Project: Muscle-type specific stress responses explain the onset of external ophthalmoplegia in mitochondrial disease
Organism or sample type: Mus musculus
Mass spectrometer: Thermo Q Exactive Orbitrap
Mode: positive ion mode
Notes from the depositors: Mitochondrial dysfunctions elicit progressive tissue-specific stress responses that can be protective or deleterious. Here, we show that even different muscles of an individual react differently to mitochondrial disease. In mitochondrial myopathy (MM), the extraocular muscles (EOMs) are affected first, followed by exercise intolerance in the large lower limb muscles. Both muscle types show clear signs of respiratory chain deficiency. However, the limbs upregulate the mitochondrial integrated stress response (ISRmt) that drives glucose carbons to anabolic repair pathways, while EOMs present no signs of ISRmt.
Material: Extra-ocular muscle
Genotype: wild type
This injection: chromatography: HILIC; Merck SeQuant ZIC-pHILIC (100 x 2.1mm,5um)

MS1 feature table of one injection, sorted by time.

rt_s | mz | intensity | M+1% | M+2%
686 | 139.018 | 8.3e5 | - | -
686 | 70.065 | 6.9e5 | - | -
686 | 176.094 | 4.0e5 | - | -
686 | 164.092 | 4.0e5 | - | -
686 | 234.025 | 3.8e5 | - | -
686 | 195.017 | 2.7e5 | - | -
686 | 198.185 | 2.6e5 | - | -
686 | 193.134 | 2.1e5 | - | -
686 | 615.154 | 2.0e5 | - | -
686 | 262.103 | 2.0e5 | - | -
686 | 216.985 | 1.8e5 | - | -
686 | 180.062 | 1.8e5 | - | -
686 | 166.046 | 1.7e5 | - | -
686 | 167.107 | 1.7e5 | - | -
686 | 423.078 | 1.6e5 | - | -
686 | 232.037 | 1.5e5 | - | -
686 | 213.040 | 1.5e5 | - | -
686 | 138.055 | 1.5e5 | - | -
686 | 146.081 | 1.4e5 | - | -
686 | 630.069 | 1.4e5 | - | -
686 | 180.102 | 1.3e5 | - | -
686 | 232.093 | 1.2e5 | - | -
686 | 160.097 | 1.1e5 | - | -
686 | 203.183 | 1.1e5 | - | -
688 | 347.025 | 3.4e5 | - | -
688 | 418.155 | 2.6e5 | - | -
688 | 115.087 | 2.5e5 | - | -
688 | 200.103 | 2.0e5 | - | -
688 | 191.066 | 1.9e5 | - | -
688 | 216.015 | 1.8e5 | - | -
688 | 168.069 | 1.7e5 | - | -
688 | 203.114 | 1.5e5 | - | -
688 | 130.098 | 1.3e5 | - | -
688 | 420.162 | 1.2e5 | - | -
688 | 268.104 | 9.8e4 | - | -
688 | 124.059 | 9.1e4 | - | -
689 | 176.097 | 3.6e5 | - | -
689 | 133.097 | 2.8e5 | - | -
689 | 176.113 | 2.5e5 | - | -
689 | 241.031 | 1.9e5 | - | -
689 | 277.139 | 1.7e5 | - | -
689 | 176.090 | 1.5e5 | - | -
689 | 125.038 | 1.3e5 | - | -
689 | 250.051 | 1.2e5 | - | -
689 | 78.044 | 1.1e5 | - | -
689 | 212.149 | 1.0e5 | - | -
689 | 388.342 | 9.6e4 | - | -
689 | 143.107 | 9.3e4 | - | -
690 | 260.053 | 5.1e5 | - | -
690 | 113.071 | 4.6e5 | - | -
690 | 188.032 | 2.6e5 | - | -
690 | 332.156 | 1.6e5 | - | -
690 | 257.153 | 1.5e5 | - | -
690 | 246.037 | 1.5e5 | - | -
690 | 282.035 | 1.1e5 | - | -
690 | 381.079 | 9.5e4 | - | -
691 | 70.065 | 8.1e5 | - | -
691 | 177.100 | 7.0e5 | - | -
691 | 351.199 | 2.8e5 | - | -
691 | 192.987 | 2.7e5 | - | -
691 | 118.082 | 1.7e5 | - | -
691 | 214.059 | 1.3e5 | - | -
691 | 330.073 | 1.2e5 | - | -
691 | 180.044 | 1.2e5 | - | -
691 | 152.049 | 1.0e5 | - | -
691 | 210.170 | 9.6e4 | - | -
692 | 198.085 | 1.6e6 | 5 | -
692 | 171.005 | 9.9e5 | - | -
692 | 61.040 | 6.1e5 | - | -
692 | 164.067 | 3.0e5 | - | -
692 | 246.156 | 2.6e5 | - | -
692 | 214.969 | 2.0e5 | - | -
692 | 366.109 | 1.9e5 | - | -
692 | 162.998 | 1.1e5 | - | -
692 | 142.123 | 1.0e5 | - | -
692 | 387.190 | 9.9e4 | - | -
692 | 220.067 | 9.4e4 | - | -
692 | 210.998 | 8.7e4 | - | -
692 | 206.055 | 8.6e4 | - | -
693 | 97.028 | 2.5e5 | - | -
693 | 255.064 | 2.4e5 | - | -
693 | 263.074 | 1.7e5 | - | -
693 | 159.083 | 1.2e5 | - | -
693 | 176.164 | 1.0e5 | - | -
695 | 74.060 | 5.0e5 | - | -
695 | 270.101 | 3.5e5 | - | -
695 | 176.067 | 3.0e5 | - | -
695 | 519.052 | 2.6e5 | - | -
695 | 325.113 | 1.7e5 | - | -
695 | 106.083 | 1.5e5 | - | -
695 | 273.119 | 1.2e5 | - | -
695 | 230.042 | 1.1e5 | - | -
695 | 282.118 | 1.1e5 | - | -
695 | 317.174 | 9.1e4 | - | -
695 | 172.133 | 8.6e4 | - | -
696 | 88.076 | 1.7e6 | 7 | -
696 | 64.016 | 1.4e6 | - | -
696 | 72.081 | 5.0e5 | - | -
696 | 223.119 | 3.6e5 | - | -
696 | 106.090 | 1.9e5 | - | -
